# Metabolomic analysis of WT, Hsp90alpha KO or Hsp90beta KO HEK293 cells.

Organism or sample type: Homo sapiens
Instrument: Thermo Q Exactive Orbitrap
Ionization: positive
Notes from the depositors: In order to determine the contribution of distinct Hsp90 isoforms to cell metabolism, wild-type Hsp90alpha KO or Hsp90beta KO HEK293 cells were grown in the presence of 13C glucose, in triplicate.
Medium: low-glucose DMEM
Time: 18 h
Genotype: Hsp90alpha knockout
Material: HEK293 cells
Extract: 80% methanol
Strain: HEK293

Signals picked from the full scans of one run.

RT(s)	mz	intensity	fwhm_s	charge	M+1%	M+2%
690	118.086	1.4e6	9	-	-	-
690	88.039	1.3e6	6	-	-	-
690	81.045	8.4e5	26	-	-	-
690	170.057	7.6e5	5	-	-	-
690	124.087	6.7e5	493	1	9	-
690	613.158	5.7e5	5	-	-	-
692	285.119	7.6e5	14	1	13	8
692	116.034	6.5e5	11	1	5	8
693	134.045	3.6e7	14	1	7	8
693	157.061	5.0e5	14	1	10	-
693	304.114	4.3e5	11	1	15	-
693	175.071	4.3e5	11	-	-	-
694	151.070	1.7e6	9	-	-	-
694	88.039	1.5e6	9	1	10	6
694	137.055	1.0e6	13	1	10	7
697	148.055	6.3e5	7	-	-	-
698	449.116	9.5e5	12	1	16	20
698	485.129	6.8e5	12	1	15	9
698	249.108	6.3e5	11	1	12	-
698	233.077	6.2e5	9	-	-	-
699	104.070	5.6e5	62	-	-	-
699	255.058	4.3e5	12	-	-	-
700	204.086	4.6e6	12	1	8	3
700	470.143	2.4e6	12	1	17	3
700	324.045	9.9e5	13	1	9	5
700	271.103	8.8e5	14	1	13	5
700	212.053	8.4e5	11	1	7	5
700	120.065	8.2e5	97	-	-	-
700	138.055	7.8e5	13	1	9	-
700	210.107	6.3e5	12	-	-	-
700	302.063	6.1e5	13	1	12	-
700	190.071	5.6e5	11	1	10	-
702	476.164	2.9e6	12	1	12	3
702	74.096	6.6e5	8	-	-	-
705	316.133	5.7e6	14	1	8	12
705	310.113	4.7e6	14	1	12	12
705	298.122	1.0e6	12	1	8	13
705	292.102	9.1e5	13	1	14	13
706	239.069	1.8e6	13	1	8	5
707	524.131	6.2e5	10	1	19	7
707	304.161	4.7e5	12	1	11	-
709	245.056	3.3e6	8	1	8	4
709	209.059	6.1e5	13	1	9	-
711	276.119	9.2e5	13	1	11	7
711	445.142	9.1e5	7	1	22	10
711	74.096	5.9e5	6	-	-	-
712	223.074	5.4e7	12	1	8	5
712	134.027	1.6e6	11	1	5	4
712	226.084	5.9e5	11	-	-	-
714	102.128	4.5e6	12	-	-	-
714	337.171	1.2e6	12	1	12	-
715	434.110	3.8e6	10	1	13	4
715	343.191	1.6e6	12	1	7	-
715	205.082	5.2e5	42	-	-	-
716	645.145	9.9e5	8	1	23	7
716	118.086	6.9e5	25	-	-	-
717	315.185	5.5e5	17	-	-	-
718	264.039	9.4e5	26	-	-	-
719	212.051	7.3e5	14	-	-	-
721	395.109	6.8e5	18	1	13	-
721	234.025	6.2e5	29	-	-	-
722	212.043	1.5e8	14	1	5	1
722	634.114	4.3e6	13	1	14	4
722	83.060	2.2e6	128	-	-	-
722	213.040	1.6e6	14	1	2	-
722	845.149	1.4e6	12	1	23	6
722	195.016	6.6e5	14	1	7	-
722	343.112	5.9e5	11	1	4	-
723	423.078	1.5e7	14	1	9	2
723	132.077	6.9e6	18	1	4	-
724	212.032	1.2e6	14	1	6	-
725	639.072	1.1e6	15	1	22	-
725	114.066	8.9e5	23	1	5	-
725	850.107	4.5e5	13	1	25	21
725	325.043	4.4e5	14	1	15	26
727	130.050	1.6e6	7	-	-	-
731	132.102	8.5e5	98	-	-	-
731	81.045	7.4e5	12	-	-	-
731	819.123	4.3e5	11	1	32	19
733	428.036	8.6e6	18	1	12	11
733	433.053	1.5e6	18	1	13	4
733	130.050	1.1e6	58	-	-	-
733	242.642	8.4e5	12	2	24	-
733	625.115	8.1e5	14	1	22	17
733	431.046	7.9e5	18	1	32	-
733	176.055	7.5e5	21	-	-	-
733	249.054	4.8e5	8	1	9	-
734	608.088	2.6e6	16	1	20	14
734	385.127	9.2e5	14	1	15	4
734	613.105	4.6e5	14	-	-	-
735	204.087	1.5e7	13	1	9	3
735	210.107	2.0e6	13	-	-	-
735	391.147	1.1e6	14	1	10	5
735	144.065	8.0e5	14	1	8	-
735	192.096	5.6e5	13	-	-	-
735	706.065	5.0e5	12	1	25	18
736	186.076	4.1e6	13	1	9	3
736	138.055	2.0e6	13	1	8	4
736	168.065	5.8e5	13	1	9	-
736	212.113	4.9e5	12	-	-	-
